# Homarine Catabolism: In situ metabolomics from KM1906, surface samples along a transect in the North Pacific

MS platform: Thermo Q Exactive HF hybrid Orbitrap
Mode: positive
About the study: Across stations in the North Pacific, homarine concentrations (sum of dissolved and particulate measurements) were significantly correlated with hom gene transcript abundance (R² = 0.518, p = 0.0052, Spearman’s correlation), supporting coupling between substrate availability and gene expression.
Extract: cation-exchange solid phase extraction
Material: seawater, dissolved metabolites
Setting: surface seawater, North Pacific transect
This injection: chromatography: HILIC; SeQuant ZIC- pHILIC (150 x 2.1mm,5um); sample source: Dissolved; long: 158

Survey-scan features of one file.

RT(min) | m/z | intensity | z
18.69 | 122.060 | 1.7e4 | -
18.69 | 178.903 | 1.5e4 | -
18.69 | 440.907 | 1.5e4 | -
18.69 | 496.872 | 1.5e4 | -
18.72 | 139.112 | 1.8e4 | -
18.72 | 180.940 | 1.5e4 | -
18.73 | 97.065 | 2.2e4 | -
18.73 | 207.018 | 2.1e4 | -
18.73 | 143.011 | 1.7e4 | -
18.81 | 453.881 | 1.8e4 | -
18.83 | 117.091 | 1.8e4 | -
18.83 | 502.881 | 1.5e4 | -
18.83 | 209.154 | 1.5e4 | -
18.84 | 474.894 | 5.0e4 | -
18.84 | 159.023 | 3.3e4 | -
18.84 | 144.081 | 2.7e4 | -
18.84 | 106.066 | 2.0e4 | -
18.84 | 98.061 | 1.9e4 | -
18.84 | 122.060 | 1.8e4 | -
18.84 | 84.045 | 1.6e4 | -
18.86 | 95.061 | 8.3e4 | -
18.86 | 96.056 | 5.1e4 | -
18.86 | 120.056 | 4.8e4 | -
18.86 | 142.997 | 2.8e4 | -
18.86 | 107.061 | 2.5e4 | -
18.86 | 70.041 | 2.4e4 | -
18.86 | 228.105 | 2.1e4 | -
18.86 | 86.097 | 1.9e4 | -
18.86 | 384.403 | 1.6e4 | -
18.87 | 135.067 | 2.0e4 | -
18.89 | 85.052 | 4.6e4 | -
18.89 | 123.056 | 3.3e4 | -
18.89 | 212.212 | 1.8e4 | -
18.89 | 101.035 | 1.7e4 | -
18.89 | 338.870 | 1.5e4 | -
18.90 | 183.102 | 2.1e4 | -
18.92 | 214.984 | 2.3e4 | -
18.92 | 242.915 | 2.2e4 | -
18.92 | 265.177 | 2.1e4 | -
18.92 | 99.067 | 1.9e4 | -
18.92 | 143.049 | 1.7e4 | -
18.92 | 93.070 | 1.5e4 | -
18.93 | 296.927 | 1.7e4 | -
18.95 | 188.948 | 2.2e4 | -
18.95 | 227.293 | 1.8e4 | -
18.95 | 119.062 | 1.7e4 | -
18.97 | 77.039 | 4.8e4 | -
18.97 | 108.045 | 1.9e4 | -
18.97 | 166.050 | 1.6e4 | -
18.97 | 75.094 | 1.5e4 | -
18.98 | 210.930 | 1.7e4 | -
19.00 | 240.142 | 1.6e4 | -
19.00 | 440.906 | 1.6e4 | -
19.00 | 94.046 | 1.5e4 | -
19.01 | 67.042 | 1.9e4 | -
19.03 | 502.881 | 1.9e4 | -
19.03 | 136.076 | 1.7e4 | -
19.04 | 218.985 | 1.8e4 | -
19.06 | 299.943 | 1.8e4 | -
19.06 | 140.107 | 1.7e4 | -
19.06 | 178.123 | 1.6e4 | -
19.07 | 265.177 | 1.8e4 | -
19.09 | 124.041 | 3.4e4 | -
19.11 | 195.122 | 1.8e4 | -
19.11 | 139.076 | 1.5e4 | -
19.15 | 333.056 | 2.4e4 | -
19.15 | 128.093 | 1.9e4 | -
19.15 | 379.901 | 1.6e4 | -
19.15 | 72.045 | 1.5e4 | -
19.17 | 128.082 | 1.6e4 | -
19.17 | 300.977 | 1.6e4 | -
19.17 | 358.878 | 1.6e4 | -
19.17 | 230.175 | 1.5e4 | -
19.18 | 179.064 | 2.0e4 | -
19.18 | 392.961 | 1.5e4 | -
19.20 | 274.944 | 1.6e4 | -
19.20 | 125.082 | 1.5e4 | -
19.20 | 316.954 | 1.5e4 | -
19.21 | 119.063 | 1.5e4 | -
19.23 | 164.971 | 1.7e4 | -
19.23 | 173.081 | 1.5e4 | -
19.25 | 239.128 | 1.9e4 | -
19.25 | 202.144 | 1.7e4 | -
19.26 | 213.279 | 1.8e4 | -
19.26 | 358.919 | 1.5e4 | -
19.28 | 124.097 | 1.7e4 | -
19.29 | 188.128 | 1.9e4 | -
19.29 | 101.035 | 1.8e4 | -
19.29 | 94.046 | 1.5e4 | -
19.31 | 174.113 | 1.9e4 | -
19.31 | 165.068 | 1.8e4 | -
19.31 | 163.033 | 1.8e4 | -
19.31 | 380.899 | 1.7e4 | -
19.32 | 233.968 | 1.7e4 | -
19.32 | 93.045 | 1.6e4 | -
19.34 | 280.984 | 2.2e4 | -
19.34 | 182.165 | 1.8e4 | -
19.37 | 374.857 | 1.6e4 | -
19.37 | 416.374 | 1.6e4 | -
19.37 | 227.294 | 1.5e4 | -
19.39 | 171.960 | 2.0e4 | -
19.39 | 214.905 | 1.6e4 | -
19.40 | 151.097 | 1.9e4 | -
19.40 | 109.076 | 1.7e4 | -
19.40 | 440.906 | 1.5e4 | -
19.42 | 125.071 | 8.1e4 | -
19.42 | 382.877 | 3.9e4 | -
19.42 | 340.866 | 1.6e4 | -
19.42 | 139.076 | 1.6e4 | -
19.42 | 212.165 | 1.6e4 | -
19.42 | 261.121 | 1.5e4 | -
19.43 | 124.042 | 2.9e4 | -
19.43 | 110.061 | 1.5e4 | -
19.43 | 179.011 | 1.5e4 | -
19.45 | 457.880 | 2.1e4 | -
19.45 | 182.027 | 1.6e4 | -
19.46 | 392.961 | 1.6e4 | -
19.48 | 402.884 | 3.0e4 | -
19.48 | 313.984 | 1.9e4 | -
19.48 | 197.009 | 1.9e4 | -
19.48 | 215.164 | 1.6e4 | -
19.49 | 143.107 | 1.7e4 | -
19.49 | 139.112 | 1.6e4 | -
19.49 | 303.903 | 1.6e4 | -
19.49 | 123.081 | 1.5e4 | -
19.51 | 280.163 | 1.8e4 | -
19.53 | 96.056 | 6.5e4 | -
19.53 | 120.056 | 5.0e4 | -
19.53 | 85.052 | 4.6e4 | -
19.53 | 478.866 | 3.6e4 | -
19.53 | 107.061 | 3.2e4 | -
19.53 | 159.022 | 2.9e4 | -
19.53 | 334.090 | 2.5e4 | -
19.53 | 106.066 | 2.3e4 | -
19.53 | 287.179 | 1.8e4 | -
19.53 | 482.837 | 1.8e4 | -
19.53 | 251.985 | 1.8e4 | -
19.53 | 375.903 | 1.8e4 | -
19.53 | 185.117 | 1.7e4 | -
19.53 | 334.961 | 1.5e4 | -
19.54 | 144.081 | 1.8e4 | -
19.54 | 86.097 | 1.8e4 | -
19.54 | 230.175 | 1.7e4 | -
19.54 | 176.962 | 1.6e4 | -
19.54 | 125.108 | 1.5e4 | -
19.56 | 73.040 | 2.3e4 | -
19.57 | 97.051 | 2.4e4 | -
19.57 | 228.105 | 2.4e4 | -
19.57 | 101.060 | 2.1e4 | -
19.57 | 236.898 | 2.0e4 | -
19.57 | 309.041 | 1.9e4 | -
19.59 | 123.056 | 3.8e4 | -
19.59 | 380.859 | 2.0e4 | -
19.59 | 84.045 | 1.5e4 | -
19.60 | 135.067 | 2.4e4 | -
19.60 | 220.932 | 1.7e4 | -
19.60 | 127.087 | 1.7e4 | -
19.60 | 202.144 | 1.7e4 | -
19.60 | 122.060 | 1.6e4 | -
19.60 | 195.975 | 1.6e4 | -
19.62 | 226.054 | 4.8e4 | -
19.62 | 233.122 | 1.8e4 | -
19.63 | 69.045 | 4.0e4 | -
19.63 | 89.060 | 2.0e4 | -
19.63 | 111.040 | 1.9e4 | -
19.63 | 75.094 | 1.7e4 | -
19.65 | 178.903 | 1.6e4 | -
19.65 | 156.077 | 1.5e4 | -
19.65 | 352.922 | 1.5e4 | -
19.66 | 111.067 | 7.0e4 | -
19.66 | 77.039 | 5.6e4 | -
19.66 | 217.950 | 2.4e4 | -
19.66 | 100.040 | 1.9e4 | -
19.66 | 399.028 | 1.8e4 | -
19.66 | 257.968 | 1.7e4 | -
19.68 | 424.264 | 1.9e4 | -
19.68 | 462.147 | 1.8e4 | -
19.68 | 186.149 | 1.7e4 | -
19.70 | 275.928 | 3.2e4 | -
19.70 | 140.082 | 2.1e4 | -
19.70 | 171.960 | 2.0e4 | -
19.70 | 125.082 | 1.8e4 | -
19.71 | 85.077 | 4.2e4 | -
19.71 | 340.268 | 2.4e4 | -
19.71 | 207.018 | 2.0e4 | -
19.71 | 379.901 | 1.6e4 | -
19.73 | 91.042 | 5.6e4 | -
19.73 | 234.116 | 2.0e4 | -
19.73 | 322.868 | 1.8e4 | -
19.73 | 111.081 | 1.7e4 | -
19.73 | 522.826 | 1.6e4 | -
19.73 | 300.977 | 1.6e4 | -
19.74 | 230.085 | 4.0e4 | -
19.74 | 213.078 | 1.8e4 | -
19.74 | 212.212 | 1.6e4 | -
19.74 | 163.033 | 1.6e4 | -
19.74 | 73.077 | 1.5e4 | -
19.76 | 214.984 | 1.6e4 | -
19.77 | 218.985 | 2.2e4 | -
19.77 | 214.905 | 2.2e4 | -
19.77 | 98.061 | 1.8e4 | -
19.77 | 337.900 | 1.7e4 | -
19.79 | 213.279 | 2.3e4 | -
19.79 | 280.911 | 1.5e4 | -
19.80 | 173.081 | 2.0e4 | -
19.80 | 165.068 | 1.9e4 | -
19.80 | 146.926 | 1.7e4 | -
19.82 | 219.048 | 6.5e4 | -
19.82 | 462.147 | 1.8e4 | -
19.82 | 120.072 | 1.8e4 | -
19.82 | 227.295 | 1.6e4 | -
19.83 | 125.091 | 1.6e4 | -
19.85 | 279.903 | 2.1e4 | -
19.87 | 141.051 | 7.3e4 | -
19.88 | 214.984 | 2.3e4 | -
19.88 | 335.945 | 1.5e4 | -
19.90 | 159.065 | 2.7e4 | -
19.90 | 294.973 | 1.9e4 | -
19.90 | 108.081 | 1.9e4 | -
19.90 | 130.958 | 1.8e4 | -
19.90 | 398.913 | 1.7e4 | -
19.90 | 502.881 | 1.6e4 | -
19.90 | 312.041 | 1.5e4 | -
19.91 | 236.898 | 1.8e4 | -
19.93 | 217.107 | 4.7e4 | -
19.93 | 412.889 | 2.2e4 | -
19.93 | 298.910 | 1.5e4 | -
19.94 | 107.967 | 2.2e4 | -
19.94 | 174.113 | 1.5e4 | -
19.97 | 227.292 | 2.0e4 | -
19.97 | 416.374 | 1.5e4 | -
19.97 | 183.102 | 1.5e4 | -
19.99 | 101.035 | 1.6e4 | -
20.00 | 313.984 | 2.0e4 | -
20.00 | 212.165 | 1.7e4 | -
20.00 | 109.076 | 1.6e4 | -
20.00 | 179.011 | 1.5e4 | -
20.02 | 338.870 | 1.6e4 | -
20.04 | 128.093 | 1.9e4 | -
20.04 | 232.115 | 1.8e4 | -
20.05 | 67.042 | 2.0e4 | -
20.05 | 502.881 | 1.8e4 | -
20.07 | 374.857 | 1.7e4 | -
20.07 | 109.065 | 1.5e4 | -
20.08 | 140.107 | 1.5e4 | -
20.10 | 124.041 | 2.9e4 | -
20.10 | 358.919 | 1.5e4 | -
20.11 | 178.986 | 2.5e4 | -
20.11 | 186.149 | 2.1e4 | -
20.11 | 298.910 | 1.5e4 | -
20.13 | 159.149 | 1.9e4 | -
20.13 | 300.977 | 1.7e4 | -
20.14 | 186.953 | 3.3e4 | -
20.14 | 113.060 | 2.2e4 | -
20.14 | 188.948 | 1.6e4 | -
20.16 | 200.968 | 2.1e4 | -
20.18 | 160.023 | 4.5e4 | -
20.18 | 318.939 | 3.0e4 | -
20.18 | 292.909 | 1.9e4 | -
20.18 | 227.295 | 1.7e4 | -
20.18 | 215.164 | 1.6e4 | -
20.18 | 216.160 | 1.6e4 | -
20.18 | 411.057 | 1.5e4 | -
20.21 | 208.935 | 3.4e4 | -
20.25 | 73.040 | 1.9e4 | -
20.25 | 122.097 | 1.7e4 | -
20.25 | 265.177 | 1.6e4 | -
20.25 | 212.212 | 1.6e4 | -
20.25 | 94.046 | 1.6e4 | -
20.27 | 335.979 | 1.8e4 | -
20.27 | 266.915 | 1.5e4 | -
20.27 | 87.067 | 1.5e4 | -
20.30 | 182.165 | 1.6e4 | -
20.32 | 93.041 | 1.6e4 | -
20.33 | 71.050 | 1.6e4 | -
20.33 | 158.118 | 1.6e4 | -
20.36 | 202.144 | 1.7e4 | -
20.36 | 178.903 | 1.6e4 | -
20.38 | 239.932 | 2.0e4 | -
20.39 | 230.140 | 1.8e4 | -
20.39 | 482.837 | 1.7e4 | -
20.41 | 91.030 | 1.6e4 | -
20.42 | 479.863 | 2.1e4 | -
20.42 | 120.072 | 1.7e4 | -
20.44 | 143.107 | 1.9e4 | -
20.44 | 274.944 | 1.6e4 | -
20.44 | 159.149 | 1.5e4 | -
20.46 | 136.950 | 6.8e4 | -
20.46 | 380.859 | 1.8e4 | -
20.47 | 176.962 | 1.6e4 | -
20.49 | 214.905 | 2.1e4 | -
20.49 | 236.898 | 1.9e4 | -
20.49 | 274.274 | 1.8e4 | -
20.52 | 72.045 | 1.7e4 | -
20.53 | 185.154 | 1.6e4 | -
20.55 | 193.002 | 2.6e4 | -
20.55 | 125.096 | 2.0e4 | -
20.56 | 292.908 | 1.7e4 | -
20.58 | 115.051 | 1.9e4 | -
20.58 | 335.945 | 1.5e4 | -
20.61 | 230.140 | 1.5e4 | -
20.63 | 124.041 | 3.1e4 | -
20.63 | 302.882 | 1.8e4 | -
20.63 | 111.081 | 1.6e4 | -
20.63 | 179.011 | 1.6e4 | -
20.64 | 229.199 | 1.8e4 | -
20.64 | 111.117 | 1.6e4 | -
20.64 | 242.914 | 1.6e4 | -
20.66 | 77.039 | 5.2e4 | -
20.66 | 314.887 | 2.1e4 | -
20.67 | 496.872 | 2.3e4 | -
20.67 | 209.154 | 1.7e4 | -
20.67 | 143.011 | 1.6e4 | -
20.69 | 232.114 | 1.9e4 | -
20.69 | 251.985 | 1.6e4 | -
20.69 | 99.075 | 1.5e4 | -
20.69 | 213.078 | 1.5e4 | -
20.70 | 127.087 | 1.7e4 | -
20.70 | 176.962 | 1.5e4 | -
20.72 | 380.859 | 1.6e4 | -
20.72 | 234.116 | 1.6e4 | -
20.74 | 109.065 | 1.9e4 | -
20.74 | 419.894 | 1.8e4 | -
20.75 | 123.081 | 1.7e4 | -
20.75 | 212.212 | 1.5e4 | -
20.77 | 213.279 | 1.9e4 | -
20.77 | 469.939 | 1.9e4 | -
20.77 | 142.052 | 1.6e4 | -
20.77 | 211.062 | 1.5e4 | -
20.78 | 119.063 | 1.8e4 | -
20.78 | 240.143 | 1.5e4 | -
20.81 | 227.292 | 1.9e4 | -
20.81 | 215.164 | 1.7e4 | -
20.81 | 424.264 | 1.5e4 | -
20.83 | 352.922 | 2.0e4 | -
20.83 | 300.977 | 1.6e4 | -
20.83 | 447.348 | 1.6e4 | -
20.84 | 151.112 | 2.6e4 | -
20.84 | 188.942 | 1.7e4 | -
20.84 | 87.067 | 1.6e4 | -
20.84 | 456.883 | 1.5e4 | -
20.86 | 177.055 | 6.0e4 | -
20.86 | 172.116 | 1.7e4 | -
20.86 | 338.870 | 1.6e4 | -
20.87 | 362.929 | 1.5e4 | -
20.87 | 178.903 | 1.5e4 | -
20.89 | 149.060 | 4.7e4 | -
20.89 | 335.979 | 1.6e4 | -
20.91 | 447.926 | 1.6e4 | -
20.97 | 119.040 | 6.2e4 | -
20.97 | 128.082 | 2.0e4 | -
20.98 | 77.039 | 5.2e4 | -
20.98 | 111.081 | 2.2e4 | -
21.00 | 274.274 | 1.8e4 | -
21.00 | 516.819 | 1.6e4 | -
21.01 | 96.053 | 3.6e4 | -
21.01 | 127.076 | 1.9e4 | -
21.03 | 128.093 | 2.0e4 | -
21.03 | 109.076 | 1.7e4 | -
21.08 | 148.112 | 1.7e4 | -
21.09 | 179.011 | 1.7e4 | -
21.11 | 198.950 | 1.9e4 | -
21.11 | 227.292 | 1.8e4 | -
21.11 | 82.014 | 1.6e4 | -
21.11 | 197.009 | 1.5e4 | -
21.11 | 213.078 | 1.5e4 | -
21.12 | 155.107 | 3.0e4 | -
21.12 | 169.086 | 1.6e4 | -
21.14 | 188.128 | 1.9e4 | -
21.15 | 111.040 | 1.8e4 | -
21.17 | 183.940 | 1.9e4 | -
21.17 | 227.295 | 1.8e4 | -
21.18 | 181.939 | 4.2e4 | -
21.20 | 336.860 | 2.7e4 | -
21.20 | 157.123 | 2.0e4 | -
21.20 | 230.140 | 1.7e4 | -
21.22 | 299.943 | 1.9e4 | -
21.22 | 202.144 | 1.8e4 | -
21.22 | 414.837 | 1.6e4 | -
21.22 | 174.113 | 1.5e4 | -
21.23 | 313.997 | 1.8e4 | -
21.25 | 358.842 | 1.9e4 | -
21.25 | 251.978 | 1.7e4 | -
21.28 | 259.917 | 2.7e4 | -
21.28 | 178.123 | 2.0e4 | -
21.28 | 125.091 | 1.8e4 | -
21.28 | 135.067 | 1.7e4 | -
21.29 | 222.966 | 2.5e4 | -
21.29 | 73.040 | 1.5e4 | -
21.31 | 164.971 | 1.5e4 | -
21.31 | 163.033 | 1.5e4 | -
21.32 | 109.102 | 3.2e4 | -
21.32 | 107.086 | 2.7e4 | -
21.32 | 227.293 | 2.0e4 | -
21.32 | 309.041 | 1.6e4 | -
21.32 | 73.077 | 1.6e4 | -
21.32 | 424.264 | 1.5e4 | -
21.32 | 300.943 | 1.5e4 | -
21.34 | 358.879 | 1.8e4 | -
21.34 | 252.916 | 1.6e4 | -
